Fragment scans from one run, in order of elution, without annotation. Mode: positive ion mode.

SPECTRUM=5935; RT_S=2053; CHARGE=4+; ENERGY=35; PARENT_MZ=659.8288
m/z|intensidad
613.894|5
676.793|4
784.994|100
817.912|10
1917.238|22
1921.444|28
1939.179|20
1946.178|28
1967.504|5
1971.073|6
1992.824|4
1994.815|6
1996.149|5

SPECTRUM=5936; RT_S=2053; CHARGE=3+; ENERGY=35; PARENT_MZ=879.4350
m/z|intensidad
1176.954|100
1177.704|17
1802.193|9
1902.512|10
1925.022|12
1937.153|16
1938.029|27
1946.727|20
1948.841|86
1969.751|29
1979.695|14
1980.344|29
1984.526|17
1989.919|8
1991.970|21
1995.100|15
1996.036|16
1998.964|26

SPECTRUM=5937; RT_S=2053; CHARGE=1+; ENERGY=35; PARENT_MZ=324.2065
m/z|intensidad
268.156|100

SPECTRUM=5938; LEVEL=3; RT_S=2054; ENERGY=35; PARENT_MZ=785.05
m/z|intensidad
624.730|5
676.333|5
702.968|4
708.929|11
715.011|29
734.397|5
740.578|11
746.214|55
746.948|26
750.555|6
752.344|100
772.762|4

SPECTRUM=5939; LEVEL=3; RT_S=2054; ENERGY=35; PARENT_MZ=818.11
m/z|intensidad
293.082|16
316.056|12
411.189|13
466.962|21
536.825|26
705.763|15
770.981|52
779.174|100
785.646|23

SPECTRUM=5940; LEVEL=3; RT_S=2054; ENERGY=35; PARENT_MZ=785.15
m/z|intensidad
575.803|6
601.675|6
611.502|5
676.385|21
709.117|15
715.249|18
738.171|11
746.424|35
747.084|8
752.384|100
753.094|6
770.386|18
773.521|6

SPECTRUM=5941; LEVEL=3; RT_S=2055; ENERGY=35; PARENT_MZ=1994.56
m/z|intensidad
1898.614|19
1906.688|26
1921.193|36
1922.503|25
1940.176|16
1951.849|15
1952.994|16
1956.005|72
1962.820|17
1965.498|27
1968.127|38
1969.897|61
1972.500|15
1983.024|100
1984.168|31
1986.012|35
1989.954|83
1992.641|53

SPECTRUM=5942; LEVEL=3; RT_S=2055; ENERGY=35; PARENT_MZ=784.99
m/z|intensidad
381.249|4
712.965|13
740.413|23
746.287|72
752.304|100
752.945|5
760.052|14

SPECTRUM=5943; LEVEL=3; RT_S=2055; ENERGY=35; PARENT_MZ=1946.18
m/z|intensidad
1729.668|14
1834.133|12
1854.760|12
1856.562|100
1870.658|10
1875.542|12
1877.620|16
1881.569|31
1903.441|11
1905.715|12
1909.129|40
1912.615|10
1915.043|14
1917.024|11
1926.037|7
1930.807|65
1938.151|15
1939.355|7

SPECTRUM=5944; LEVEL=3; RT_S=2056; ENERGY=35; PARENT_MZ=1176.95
m/z|intensidad
1045.892|5
1106.101|5
1109.800|5
1112.643|7
1118.949|13
1127.891|100

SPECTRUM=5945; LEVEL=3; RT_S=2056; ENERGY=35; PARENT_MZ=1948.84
m/z|intensidad
1794.005|23
1833.309|12
1861.737|27
1869.599|25
1883.474|14
1884.647|13
1897.441|25
1910.808|22
1923.680|56
1925.154|26
1927.782|17
1931.926|46
1937.222|100
1938.169|74
1942.208|40
1943.297|14
1946.536|26
1948.825|43

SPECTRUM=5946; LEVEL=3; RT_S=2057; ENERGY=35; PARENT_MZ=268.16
m/z|intensidad
212.049|100
252.190|6

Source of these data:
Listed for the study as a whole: food metagenome, blank sample
Acquired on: LTQ-FT (Thermo Fisher Scientific)
This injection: food: Liquid milk; organism: food metagenome
Data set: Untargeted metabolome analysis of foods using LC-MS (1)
